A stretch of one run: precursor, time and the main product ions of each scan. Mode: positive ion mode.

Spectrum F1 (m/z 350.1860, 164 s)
* 83.087 (0.19)
* 100.112 (1.00)
* 117.073 (0.15)
* 146.061 (0.21)
* 150.126 (0.14)
* 204.066 (0.15)
* 243.085 (0.12)
* 247.070 (0.15)
* 250.084 (0.15)
* 250.108 (0.17)
* 251.122 (0.24)
* 268.083 (0.12)
* 278.131 (0.21)
* 280.170 (0.14)
* 332.048 (0.12)
* 332.146 (0.12)
* 332.166 (0.22)
* 350.187 (0.25)

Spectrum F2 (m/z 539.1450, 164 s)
* 154.972 (0.10)
* 165.079 (0.05)
* 187.025 (0.06)
* 213.010 (0.11)
* 231.017 (0.18)
* 232.021 (0.05)
* 245.123 (0.07)
* 289.061 (1.00)
* 290.068 (0.14)
* 347.105 (0.07)
* 365.101 (0.09)
* 365.130 (0.04)
* 412.412 (0.04)
* 463.116 (0.07)
* 521.253 (0.07)

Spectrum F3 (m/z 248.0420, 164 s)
* 63.990 (0.06)
* 93.998 (0.07)
* 96.997 (0.06)
* 105.010 (0.05)
* 110.978 (0.15)
* 113.027 (0.06)
* 114.013 (0.09)
* 115.002 (0.09)
* 115.009 (0.24)
* 116.011 (0.05)
* 123.020 (1.00)
* 123.059 (0.06)
* 130.064 (0.07)
* 144.983 (0.09)
* 149.026 (0.08)
* 154.966 (0.08)
* 186.990 (0.17)
* 213.013 (0.08)

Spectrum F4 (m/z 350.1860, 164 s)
* 83.085 (0.25)
* 100.112 (1.00)
* 100.117 (0.34)
* 110.955 (0.12)
* 121.086 (0.10)
* 124.026 (0.09)
* 132.107 (0.15)
* 141.008 (0.20)
* 153.046 (0.10)
* 174.999 (0.11)
* 186.000 (0.13)
* 199.086 (0.20)
* 202.998 (0.10)
* 216.122 (0.12)
* 268.087 (0.09)
* 287.028 (0.22)
* 305.127 (0.16)
* 332.075 (0.10)

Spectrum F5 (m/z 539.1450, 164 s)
* 97.035 (0.05)
* 110.975 (0.04)
* 187.027 (0.06)
* 213.011 (0.07)
* 214.159 (0.06)
* 231.014 (0.11)
* 231.025 (0.16)
* 289.061 (1.00)
* 290.072 (0.05)
* 407.159 (0.04)
* 521.153 (0.04)

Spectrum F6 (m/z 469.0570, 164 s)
* 115.958 (0.20)
* 130.982 (0.19)
* 141.968 (0.20)
* 158.006 (0.60)
* 162.953 (0.19)
* 162.994 (0.17)
* 201.991 (0.20)
* 204.963 (0.56)
* 229.089 (0.24)
* 246.110 (0.31)
* 263.006 (1.00)
* 263.023 (0.29)
* 263.031 (0.18)
* 264.124 (0.33)
* 268.300 (0.18)
* 288.133 (0.22)
* 323.100 (0.17)
* 329.056 (0.22)

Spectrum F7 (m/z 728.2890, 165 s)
* 112.049 (0.05)
* 214.143 (0.12)
* 227.076 (0.09)
* 232.154 (0.17)
* 233.149 (0.09)
* 243.100 (0.06)
* 251.076 (0.09)
* 255.052 (0.07)
* 269.072 (0.08)
* 407.007 (0.06)
* 563.091 (0.10)
* 623.253 (0.06)
* 668.316 (0.06)
* 690.210 (0.11)
* 694.319 (0.07)
* 710.287 (1.00)
* 711.281 (0.10)
* 711.299 (0.32)

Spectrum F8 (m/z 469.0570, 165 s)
* 130.983 (0.15)
* 158.002 (0.26)
* 158.014 (0.14)
* 162.006 (0.16)
* 173.996 (0.22)
* 174.154 (0.15)
* 187.951 (0.14)
* 201.993 (0.40)
* 204.956 (0.13)
* 204.967 (0.93)
* 204.978 (0.23)
* 245.993 (0.14)
* 246.119 (0.14)
* 262.997 (0.29)
* 263.008 (1.00)
* 264.017 (0.14)
* 264.122 (0.38)
* 264.133 (0.18)

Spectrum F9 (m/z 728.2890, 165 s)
* 197.097 (0.10)
* 214.142 (0.17)
* 214.161 (0.08)
* 245.173 (0.08)
* 303.147 (0.30)
* 346.174 (0.19)
* 415.947 (0.07)
* 576.223 (0.08)
* 583.669 (0.25)
* 599.120 (0.09)
* 607.133 (0.07)
* 649.261 (0.09)
* 697.325 (0.08)
* 710.276 (0.75)
* 710.312 (0.22)
* 711.287 (0.32)
* 712.315 (0.09)
* 728.294 (1.00)

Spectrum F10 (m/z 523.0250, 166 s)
* 82.069 (0.04)
* 97.034 (0.06)
* 121.034 (0.06)
* 140.023 (0.05)
* 165.010 (0.15)
* 165.023 (0.10)
* 186.087 (0.04)
* 209.006 (1.00)
* 209.017 (0.19)
* 210.004 (0.05)
* 215.037 (0.05)
* 273.081 (0.05)
* 295.035 (0.05)
* 295.076 (0.10)
* 357.026 (0.36)
* 358.033 (0.04)
* 506.254 (0.11)

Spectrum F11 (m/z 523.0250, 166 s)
* 137.019 (0.05)
* 165.015 (0.29)
* 209.002 (1.00)
* 209.012 (0.31)
* 209.999 (0.05)
* 210.008 (0.07)
* 211.022 (0.04)
* 215.043 (0.06)
* 273.075 (0.08)
* 274.086 (0.05)
* 339.021 (0.18)
* 357.021 (0.30)
* 370.427 (0.07)
* 465.173 (0.11)

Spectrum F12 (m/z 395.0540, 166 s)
* 109.016 (0.13)
* 110.018 (0.08)
* 127.023 (0.48)
* 145.014 (0.21)
* 151.026 (0.22)
* 157.074 (0.12)
* 162.092 (0.10)
* 167.049 (0.17)
* 167.062 (0.10)
* 169.032 (0.13)
* 169.047 (0.09)
* 185.070 (0.11)
* 189.063 (0.09)
* 218.112 (0.13)
* 227.060 (0.08)
* 229.046 (0.13)
* 282.079 (0.09)
* 293.032 (1.00)

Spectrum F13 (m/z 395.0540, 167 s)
* 111.030 (0.14)
* 127.025 (0.56)
* 127.047 (0.09)
* 142.998 (0.09)
* 145.015 (0.69)
* 153.038 (0.11)
* 157.070 (0.18)
* 167.055 (0.22)
* 169.031 (0.09)
* 169.039 (0.31)
* 170.043 (0.08)
* 185.054 (0.13)
* 227.042 (0.07)
* 228.960 (0.07)
* 229.060 (0.08)
* 248.167 (0.07)
* 279.184 (0.09)
* 293.032 (1.00)

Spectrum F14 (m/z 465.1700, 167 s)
* 127.035 (0.21)
* 130.098 (0.24)
* 152.032 (0.21)
* 191.972 (0.43)
* 244.155 (0.24)
* 251.981 (0.27)
* 256.151 (0.22)
* 259.045 (0.28)
* 289.056 (0.26)
* 291.073 (0.26)
* 299.048 (0.21)
* 358.117 (0.24)
* 362.171 (0.21)
* 367.067 (0.26)
* 393.248 (0.24)
* 407.187 (0.23)
* 408.098 (0.37)
* 448.225 (1.00)

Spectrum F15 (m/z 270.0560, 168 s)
* 70.068 (0.15)
* 98.004 (0.10)
* 99.039 (0.10)
* 107.006 (0.22)
* 110.977 (0.37)
* 112.079 (0.13)
* 115.005 (0.18)
* 116.012 (1.00)
* 116.018 (0.36)
* 126.059 (0.07)
* 145.010 (0.09)
* 145.018 (0.21)
* 154.964 (0.25)
* 168.088 (0.07)
* 187.028 (0.07)
* 188.095 (0.06)
* 191.068 (0.07)
* 213.008 (0.21)

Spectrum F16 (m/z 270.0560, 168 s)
* 79.065 (0.08)
* 107.010 (0.24)
* 110.975 (0.37)
* 115.007 (0.27)
* 115.012 (0.08)
* 116.013 (1.00)
* 145.012 (0.31)
* 145.024 (0.09)
* 154.969 (0.32)
* 155.976 (0.08)
* 168.067 (0.08)
* 175.040 (0.08)
* 187.034 (0.09)
* 188.042 (0.09)
* 202.079 (0.09)
* 213.009 (0.59)
* 214.021 (0.09)
* 231.013 (0.18)

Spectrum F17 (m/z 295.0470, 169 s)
* 91.056 (0.06)
* 103.053 (0.07)
* 110.975 (0.05)
* 119.008 (0.18)
* 119.019 (0.06)
* 120.082 (1.00)
* 121.024 (0.82)
* 122.030 (0.05)
* 136.077 (0.07)
* 149.016 (0.05)
* 150.081 (0.15)
* 174.085 (0.06)
* 174.094 (0.13)
* 174.103 (0.10)
* 197.097 (0.06)
* 219.024 (0.30)
* 255.008 (0.06)
* 278.184 (0.06)

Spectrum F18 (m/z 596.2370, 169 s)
* 157.049 (0.14)
* 198.120 (0.09)
* 214.143 (0.89)
* 214.158 (0.11)
* 222.151 (0.13)
* 224.116 (0.09)
* 232.156 (0.28)
* 274.095 (0.09)
* 289.068 (0.10)
* 333.149 (0.11)
* 388.189 (0.08)
* 389.196 (0.14)
* 406.210 (0.12)
* 429.934 (0.17)
* 561.285 (0.09)
* 578.246 (1.00)
* 578.288 (0.34)
* 579.258 (0.66)

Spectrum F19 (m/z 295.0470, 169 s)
* 84.045 (0.09)
* 93.072 (0.10)
* 117.063 (0.08)
* 118.064 (0.12)
* 119.009 (0.24)
* 120.082 (1.00)
* 121.024 (0.87)
* 121.032 (0.23)
* 150.083 (0.17)
* 160.980 (0.08)
* 160.988 (0.09)
* 161.107 (0.08)
* 174.091 (0.38)
* 178.094 (0.08)
* 186.094 (0.14)
* 219.024 (0.42)
* 219.037 (0.09)
* 233.179 (0.12)

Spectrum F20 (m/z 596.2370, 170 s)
* 97.029 (0.11)
* 115.039 (0.07)
* 176.071 (0.06)
* 204.989 (0.06)
* 214.145 (0.57)
* 214.159 (0.09)
* 215.148 (0.09)
* 222.149 (0.08)
* 232.153 (0.47)
* 287.084 (0.07)
* 308.033 (0.06)
* 388.188 (0.10)
* 388.205 (0.19)
* 389.200 (0.10)
* 578.232 (0.59)
* 578.258 (1.00)
* 579.231 (0.08)
* 579.254 (0.29)

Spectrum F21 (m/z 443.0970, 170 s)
* 145.017 (0.06)
* 189.048 (0.21)
* 233.070 (0.34)
* 269.138 (0.04)
* 277.097 (1.00)
* 278.097 (0.05)
* 278.108 (0.09)
* 282.097 (0.10)

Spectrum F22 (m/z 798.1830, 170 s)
* 314.044 (0.34)
* 476.110 (0.04)
* 490.074 (0.75)
* 491.085 (0.14)
* 622.153 (0.27)
* 623.151 (0.10)
* 639.787 (0.04)
* 652.114 (0.11)
* 652.136 (0.25)
* 653.138 (0.11)
* 653.161 (0.03)
* 710.240 (0.03)
* 780.183 (0.03)
* 798.181 (1.00)

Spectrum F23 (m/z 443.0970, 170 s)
* 189.045 (0.11)
* 189.057 (0.05)
* 233.072 (0.31)
* 277.098 (1.00)
* 278.103 (0.08)
* 282.095 (0.04)

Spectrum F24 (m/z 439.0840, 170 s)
* 97.021 (0.18)
* 99.029 (0.20)
* 145.044 (0.13)
* 153.044 (0.25)
* 171.051 (1.00)
* 191.081 (0.19)
* 197.034 (0.15)
* 211.101 (0.13)
* 211.120 (0.12)
* 215.042 (0.86)
* 255.015 (0.12)
* 264.086 (0.11)
* 273.069 (0.12)
* 273.086 (0.53)
* 274.085 (0.20)
* 304.104 (0.18)
* 337.094 (0.11)
* 423.228 (0.12)

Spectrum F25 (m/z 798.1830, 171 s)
* 85.031 (0.03)
* 221.993 (0.02)
* 240.009 (0.03)
* 296.031 (0.05)
* 314.044 (0.20)
* 476.094 (0.05)
* 490.074 (0.50)
* 490.100 (0.06)
* 491.086 (0.10)
* 622.154 (0.20)
* 623.152 (0.05)
* 652.125 (0.21)
* 654.132 (0.02)
* 780.178 (0.06)
* 798.186 (1.00)

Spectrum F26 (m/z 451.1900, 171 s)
* 121.076 (0.32)
* 136.077 (0.35)
* 141.042 (0.32)
* 179.080 (0.29)
* 204.978 (0.34)
* 233.063 (0.39)
* 235.148 (0.55)
* 239.965 (0.37)
* 241.022 (0.29)
* 245.051 (0.36)
* 266.108 (0.39)
* 293.194 (0.29)
* 323.120 (0.31)
* 330.915 (0.29)
* 341.315 (0.32)
* 359.139 (0.38)
* 411.127 (0.41)
* 451.187 (1.00)

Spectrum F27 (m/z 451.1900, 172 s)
* 153.043 (0.38)
* 165.061 (0.29)
* 172.044 (0.34)
* 200.959 (0.38)
* 201.002 (0.31)
* 204.988 (1.00)
* 244.978 (0.25)
* 267.068 (0.23)
* 277.133 (0.29)
* 281.010 (0.25)
* 291.127 (0.24)
* 292.151 (0.35)
* 305.099 (0.45)
* 322.145 (0.31)
* 335.066 (0.24)
* 377.093 (0.40)
* 407.265 (0.27)
* 427.164 (0.36)

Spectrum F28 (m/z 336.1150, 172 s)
* 117.055 (0.08)
* 131.971 (0.09)
* 188.115 (0.12)
* 191.052 (0.08)
* 197.989 (0.09)
* 205.103 (0.10)
* 208.060 (0.09)
* 218.046 (1.00)
* 218.131 (0.16)
* 219.030 (0.18)
* 219.046 (0.10)
* 236.047 (0.09)
* 236.060 (0.25)
* 237.073 (0.09)
* 254.064 (0.97)
* 255.073 (0.23)
* 259.057 (0.09)
* 291.052 (0.10)

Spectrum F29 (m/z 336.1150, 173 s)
* 115.054 (0.05)
* 137.037 (0.05)
* 155.052 (0.05)
* 158.058 (0.04)
* 172.075 (0.05)
* 190.052 (0.09)
* 208.062 (0.07)
* 218.049 (0.79)
* 221.058 (0.06)
* 236.049 (0.13)
* 237.054 (0.05)
* 237.064 (0.09)
* 254.067 (1.00)
* 255.065 (0.08)
* 255.083 (0.11)
* 255.142 (0.05)
* 259.149 (0.08)
* 295.111 (0.05)

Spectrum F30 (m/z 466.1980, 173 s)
* 110.064 (0.17)
* 112.120 (0.26)
* 127.046 (0.13)
* 130.057 (0.11)
* 157.061 (0.11)
* 161.069 (0.16)
* 208.130 (0.12)
* 222.143 (0.17)
* 244.147 (0.14)
* 244.163 (0.25)
* 262.107 (0.15)
* 286.160 (0.17)
* 293.115 (0.13)
* 406.272 (0.12)
* 430.210 (0.20)
* 448.201 (0.19)
* 448.221 (0.83)
* 466.201 (1.00)

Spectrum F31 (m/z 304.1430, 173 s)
* 98.065 (0.15)
* 108.044 (0.17)
* 109.027 (0.17)
* 112.110 (0.15)
* 113.061 (0.13)
* 126.052 (0.39)
* 126.057 (1.00)
* 126.067 (0.21)
* 143.059 (0.17)
* 143.066 (0.20)
* 144.068 (0.27)
* 172.123 (0.13)
* 174.146 (0.13)
* 200.073 (0.26)
* 208.135 (0.24)
* 268.156 (0.20)
* 286.161 (0.36)
* 304.145 (0.66)

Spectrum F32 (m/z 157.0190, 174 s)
* 71.011 (0.10)
* 91.053 (0.18)
* 99.004 (0.08)
* 99.014 (0.14)
* 103.041 (0.07)
* 111.041 (0.04)
* 111.046 (0.05)
* 115.053 (0.72)
* 115.061 (0.24)
* 116.061 (0.07)
* 117.057 (0.06)
* 118.064 (0.05)
* 130.065 (0.06)
* 141.069 (0.09)
* 142.060 (0.05)
* 142.072 (0.17)
* 143.074 (1.00)
* 143.081 (0.26)

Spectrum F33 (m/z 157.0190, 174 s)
* 53.004 (0.13)
* 71.012 (0.18)
* 91.051 (0.05)
* 91.058 (0.06)
* 99.007 (0.39)
* 99.013 (0.16)
* 111.042 (0.05)
* 111.048 (0.05)
* 115.054 (0.80)
* 117.056 (0.06)
* 118.066 (0.08)
* 129.068 (0.06)
* 130.067 (0.22)
* 142.067 (0.26)
* 142.076 (0.09)
* 143.074 (1.00)

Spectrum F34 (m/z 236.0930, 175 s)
* 91.054 (0.14)
* 107.078 (0.17)
* 118.068 (0.08)
* 131.070 (0.13)
* 136.038 (0.16)
* 146.095 (0.11)
* 148.079 (0.14)
* 154.049 (1.00)
* 155.050 (0.11)
* 161.118 (0.10)
* 165.071 (0.09)
* 176.104 (0.12)
* 190.083 (0.11)
* 190.127 (0.08)
* 194.082 (0.09)
* 218.148 (0.11)
* 218.165 (0.12)
* 222.114 (0.09)

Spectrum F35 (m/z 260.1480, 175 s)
* 70.067 (0.08)
* 88.042 (0.06)
* 105.074 (0.10)
* 106.034 (0.07)
* 112.117 (0.09)
* 122.969 (0.12)
* 122.977 (0.12)
* 130.097 (0.08)
* 133.976 (0.12)
* 136.077 (0.11)
* 144.079 (0.10)
* 150.967 (0.36)
* 150.978 (0.08)
* 178.965 (1.00)
* 201.105 (0.10)
* 202.108 (0.06)
* 215.075 (0.09)
* 242.178 (0.06)

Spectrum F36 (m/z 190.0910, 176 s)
* 75.018 (0.10)
* 108.929 (0.11)
* 129.071 (0.10)
* 131.056 (0.14)
* 134.093 (0.17)
* 135.008 (0.10)
* 144.078 (0.14)
* 146.094 (0.14)
* 147.103 (0.46)
* 148.106 (0.13)
* 151.027 (0.12)
* 158.120 (0.17)
* 162.091 (1.00)
* 162.100 (0.32)
* 172.114 (0.15)
* 174.055 (0.15)
* 174.092 (0.20)
* 175.100 (0.09)

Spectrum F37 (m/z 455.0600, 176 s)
* 69.037 (0.22)
* 128.986 (0.58)
* 173.049 (0.31)
* 187.033 (0.31)
* 198.153 (0.28)
* 212.998 (0.36)
* 213.005 (0.63)
* 230.057 (0.24)
* 231.022 (1.00)
* 248.059 (0.24)
* 262.062 (0.27)
* 270.110 (0.22)
* 286.172 (0.42)
* 289.053 (0.36)
* 290.071 (0.24)
* 294.089 (0.22)
* 361.234 (0.26)
* 437.178 (0.25)

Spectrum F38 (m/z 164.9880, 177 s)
* 78.032 (0.28)
* 91.019 (0.86)
* 91.054 (0.82)
* 91.058 (0.44)
* 95.049 (0.17)
* 103.056 (0.19)
* 106.026 (0.18)
* 110.098 (0.20)
* 113.035 (0.50)
* 115.005 (0.21)
* 119.011 (0.44)
* 119.019 (1.00)
* 121.072 (0.22)
* 124.040 (0.43)
* 130.064 (0.20)
* 137.083 (0.22)
* 147.002 (0.28)
* 147.011 (0.63)

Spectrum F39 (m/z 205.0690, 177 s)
* 102.012 (0.15)
* 108.048 (0.21)
* 108.082 (0.16)
* 109.052 (0.11)
* 109.059 (0.11)
* 124.075 (0.38)
* 127.053 (0.23)
* 145.090 (0.33)
* 146.072 (0.17)
* 146.097 (0.18)
* 158.070 (0.11)
* 178.070 (0.12)
* 178.079 (0.27)
* 189.072 (0.27)
* 190.077 (0.66)
* 202.088 (0.14)
* 203.084 (1.00)
* 203.095 (0.17)

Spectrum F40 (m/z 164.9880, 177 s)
* 63.029 (0.09)
* 66.990 (0.08)
* 91.015 (0.39)
* 91.020 (1.00)
* 91.027 (0.19)
* 92.025 (0.11)
* 106.066 (0.15)
* 108.080 (0.08)
* 115.064 (0.13)
* 119.008 (0.15)
* 119.015 (0.27)
* 119.055 (0.12)
* 120.036 (0.17)
* 120.048 (0.10)
* 124.087 (0.09)
* 137.085 (0.12)
* 147.010 (0.36)
* 147.047 (0.09)

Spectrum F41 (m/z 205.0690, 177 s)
* 103.057 (0.23)
* 106.069 (0.35)
* 109.051 (0.15)
* 117.056 (0.20)
* 118.066 (0.19)
* 120.080 (0.24)
* 121.088 (0.14)
* 127.055 (0.44)
* 132.086 (0.24)
* 135.109 (0.19)
* 145.091 (0.16)
* 147.102 (0.18)
* 178.084 (0.23)
* 189.072 (0.53)
* 190.077 (1.00)
* 202.077 (0.47)
* 203.079 (0.30)
* 203.088 (0.96)

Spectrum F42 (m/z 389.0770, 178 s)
* 61.034 (0.05)
* 82.073 (0.05)
* 129.107 (0.07)
* 151.080 (0.08)
* 155.995 (0.05)
* 201.081 (0.05)
* 215.052 (1.00)
* 215.069 (0.14)
* 216.054 (0.07)
* 265.076 (0.07)
* 273.091 (0.76)
* 273.105 (0.28)
* 274.102 (0.10)
* 285.053 (0.10)
* 285.064 (0.26)
* 287.063 (0.05)
* 299.108 (0.06)
* 331.071 (0.08)

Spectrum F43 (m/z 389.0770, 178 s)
* 122.102 (0.05)
* 144.072 (0.04)
* 179.035 (0.07)
* 197.042 (0.09)
* 215.053 (1.00)
* 216.057 (0.04)
* 216.071 (0.07)
* 226.153 (0.05)
* 273.092 (0.55)
* 273.114 (0.04)
* 274.099 (0.04)
* 285.055 (0.18)
* 299.110 (0.07)
* 331.064 (0.07)

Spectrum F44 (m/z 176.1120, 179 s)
* 72.989 (0.05)
* 79.055 (0.05)
* 88.981 (0.04)
* 89.038 (0.14)
* 94.066 (1.00)
* 95.064 (0.15)
* 103.056 (0.06)
* 106.985 (0.07)
* 120.079 (0.05)
* 121.089 (0.06)
* 143.077 (0.06)

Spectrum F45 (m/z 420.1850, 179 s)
* 85.040 (0.44)
* 118.082 (0.62)
* 118.089 (0.86)
* 151.138 (0.33)
* 168.109 (0.45)
* 171.086 (0.38)
* 172.053 (0.33)
* 174.151 (0.42)
* 220.080 (0.46)
* 222.155 (0.33)
* 232.057 (0.38)
* 240.159 (1.00)
* 241.160 (0.38)
* 339.149 (0.71)
* 363.167 (0.78)
* 402.205 (0.55)
* 402.257 (0.38)
* 403.787 (0.33)

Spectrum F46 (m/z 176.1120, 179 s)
* 65.996 (0.14)
* 79.991 (0.06)
* 83.084 (0.09)
* 89.039 (0.18)
* 94.064 (1.00)
* 95.059 (0.24)
* 95.068 (0.07)
* 104.054 (0.09)
* 106.059 (0.07)
* 108.049 (0.10)
* 121.049 (0.07)
* 132.075 (0.07)
* 132.082 (0.11)
* 133.055 (0.07)
* 134.040 (0.09)
* 158.098 (0.06)
* 159.075 (0.12)
* 161.113 (0.12)

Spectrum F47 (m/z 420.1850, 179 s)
* 112.113 (0.64)
* 112.120 (0.47)
* 114.096 (0.65)
* 118.085 (0.49)
* 138.131 (1.00)
* 160.066 (0.40)
* 168.114 (0.50)
* 203.020 (0.46)
* 209.123 (0.32)
* 222.143 (0.37)
* 229.067 (0.37)
* 232.051 (0.32)
* 240.163 (0.47)
* 250.079 (0.35)
* 258.168 (0.57)
* 332.099 (0.40)
* 345.066 (0.33)
* 402.222 (0.49)

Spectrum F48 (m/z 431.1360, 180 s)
* 165.089 (0.05)
* 190.099 (0.08)
* 193.077 (0.05)
* 222.092 (0.07)
* 225.109 (0.08)
* 229.134 (0.06)
* 253.061 (0.06)
* 273.094 (1.00)
* 274.096 (0.06)
* 283.138 (0.11)
* 328.017 (0.04)
* 371.193 (0.04)
* 371.206 (0.05)
* 374.143 (0.49)
* 375.150 (0.07)
* 395.176 (0.05)
* 413.097 (0.06)
* 413.154 (0.08)

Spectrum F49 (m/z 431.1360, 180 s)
* 135.081 (0.08)
* 169.041 (0.10)
* 175.158 (0.11)
* 186.116 (0.08)
* 202.125 (0.13)
* 215.055 (0.20)
* 223.000 (0.09)
* 257.174 (0.13)
* 273.094 (1.00)
* 273.108 (0.24)
* 274.092 (0.11)
* 282.073 (0.09)
* 298.086 (0.19)
* 344.144 (0.18)
* 347.660 (0.11)
* 374.136 (0.37)
* 375.168 (0.10)
* 386.093 (0.09)

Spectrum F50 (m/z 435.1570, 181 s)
* 126.051 (0.26)
* 144.067 (0.33)
* 201.059 (0.28)
* 208.146 (0.34)
* 223.112 (0.38)
* 226.141 (0.37)
* 245.017 (0.27)
* 249.049 (0.26)
* 259.128 (0.47)
* 260.071 (0.37)
* 264.085 (0.31)
* 277.149 (0.31)
* 324.122 (0.42)
* 326.139 (0.28)
* 329.139 (0.32)
* 345.148 (0.30)
* 418.214 (1.00)
* 435.154 (0.28)

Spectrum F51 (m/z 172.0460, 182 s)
* 72.937 (0.78)
* 89.939 (1.00)
* 94.027 (0.67)
* 103.058 (0.45)
* 104.046 (0.72)
* 112.955 (0.72)
* 115.057 (0.83)
* 116.059 (0.46)
* 127.052 (0.77)
* 142.066 (0.48)
* 143.064 (0.47)
* 144.079 (0.72)
* 145.072 (0.39)
* 145.080 (0.82)
* 154.065 (0.56)
* 154.072 (0.62)
* 156.075 (0.40)
* 156.090 (0.46)

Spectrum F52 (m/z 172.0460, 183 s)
* 67.059 (0.23)
* 71.926 (0.33)
* 71.933 (0.24)
* 89.044 (0.30)
* 89.945 (0.50)
* 94.028 (0.33)
* 104.050 (0.40)
* 115.052 (0.28)
* 118.065 (0.22)
* 120.985 (0.17)
* 127.052 (1.00)
* 127.058 (0.49)
* 128.064 (0.39)
* 129.060 (0.16)
* 144.076 (0.25)
* 154.062 (0.34)
* 156.081 (0.19)
* 157.088 (0.27)

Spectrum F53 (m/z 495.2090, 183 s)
* 213.138 (0.18)
* 237.018 (0.15)
* 263.019 (0.15)
* 269.107 (0.22)
* 282.071 (0.20)
* 315.167 (0.34)
* 316.172 (0.21)
* 317.123 (0.42)
* 331.121 (0.40)
* 357.371 (0.20)
* 397.041 (0.35)
* 450.083 (0.19)
* 452.195 (0.17)
* 477.225 (1.00)
* 477.250 (0.18)
* 478.250 (0.24)
* 483.068 (0.26)
* 495.209 (0.91)

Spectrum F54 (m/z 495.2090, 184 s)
* 100.043 (0.79)
* 116.110 (0.47)
* 131.051 (0.57)
* 142.128 (0.43)
* 168.121 (0.44)
* 192.157 (0.54)
* 223.043 (0.40)
* 257.112 (1.00)
* 330.084 (0.47)
* 339.040 (0.76)
* 344.975 (0.40)
* 347.217 (0.60)
* 353.228 (0.46)
* 363.168 (0.49)
* 385.107 (0.53)
* 451.265 (0.47)
* 477.219 (0.81)
* 478.214 (0.69)

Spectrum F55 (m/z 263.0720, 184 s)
* 70.066 (0.19)
* 134.096 (0.08)
* 134.103 (0.07)
* 135.104 (0.11)
* 148.036 (0.07)
* 150.099 (0.06)
* 160.040 (0.06)
* 163.098 (0.09)
* 164.071 (0.06)
* 172.077 (1.00)
* 173.081 (0.07)
* 176.108 (0.24)
* 199.086 (0.51)
* 200.089 (0.07)
* 200.143 (0.08)
* 217.104 (0.09)
* 231.133 (0.06)
* 246.158 (0.11)

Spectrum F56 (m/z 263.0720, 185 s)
* 70.065 (0.23)
* 108.080 (0.15)
* 132.080 (0.16)
* 151.104 (0.15)
* 160.079 (0.15)
* 164.072 (0.32)
* 172.074 (0.82)
* 172.083 (0.40)
* 172.113 (0.27)
* 173.078 (0.25)
* 175.050 (0.15)
* 176.107 (0.61)
* 199.085 (1.00)
* 199.099 (0.21)
* 200.088 (0.18)
* 200.102 (0.21)
* 217.101 (0.23)
* 246.147 (0.35)

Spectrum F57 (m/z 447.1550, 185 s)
* 111.050 (0.27)
* 111.079 (0.27)
* 112.112 (0.41)
* 161.102 (0.40)
* 163.066 (0.35)
* 187.127 (0.27)
* 214.148 (0.36)
* 216.165 (1.00)
* 228.159 (0.28)
* 236.079 (0.28)
* 269.149 (0.27)
* 281.107 (0.33)
* 286.119 (0.44)
* 288.052 (0.37)
* 300.083 (0.38)
* 300.100 (0.58)
* 339.171 (0.31)
* 430.168 (0.50)

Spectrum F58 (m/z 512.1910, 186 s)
* 118.052 (0.36)
* 127.042 (0.45)
* 140.068 (0.42)
* 174.036 (0.37)
* 190.049 (0.53)
* 221.069 (0.37)
* 240.144 (0.55)
* 245.118 (0.34)
* 255.193 (0.60)
* 286.123 (0.84)
* 317.096 (0.34)
* 335.946 (0.37)
* 350.164 (0.79)
* 394.388 (0.45)
* 429.109 (0.41)
* 430.131 (1.00)
* 449.210 (0.62)
* 467.142 (0.49)

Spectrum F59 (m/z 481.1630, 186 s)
* 56.055 (0.35)
* 117.075 (0.31)
* 120.083 (0.42)
* 144.101 (0.31)
* 145.057 (0.42)
* 162.079 (0.29)
* 184.068 (0.39)
* 253.962 (0.41)
* 281.106 (0.39)
* 319.120 (0.30)
* 351.124 (0.30)
* 383.157 (0.45)
* 405.240 (0.67)
* 410.262 (0.30)
* 435.157 (0.46)
* 463.121 (0.38)
* 464.251 (0.31)
* 481.161 (1.00)

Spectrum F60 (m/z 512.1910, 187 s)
* 84.084 (0.37)
* 174.999 (0.43)
* 187.052 (0.29)
* 195.040 (0.30)
* 198.155 (0.43)
* 204.084 (0.87)
* 237.019 (0.29)
* 250.069 (0.58)
* 250.079 (0.31)
* 268.081 (1.00)
* 295.113 (0.28)
* 385.070 (0.30)
* 405.076 (0.27)
* 412.140 (0.26)
* 412.498 (0.34)
* 413.212 (0.30)
* 430.121 (0.52)
* 512.187 (0.49)

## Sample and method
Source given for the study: cover crops
Study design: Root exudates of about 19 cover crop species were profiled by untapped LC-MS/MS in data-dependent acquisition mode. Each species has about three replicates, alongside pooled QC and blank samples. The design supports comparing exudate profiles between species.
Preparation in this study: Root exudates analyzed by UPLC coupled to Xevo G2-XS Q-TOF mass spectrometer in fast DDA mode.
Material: root exudate
Dataset: CoverCrop RootExudates LCMS/MS DDA
Tags: cover crops
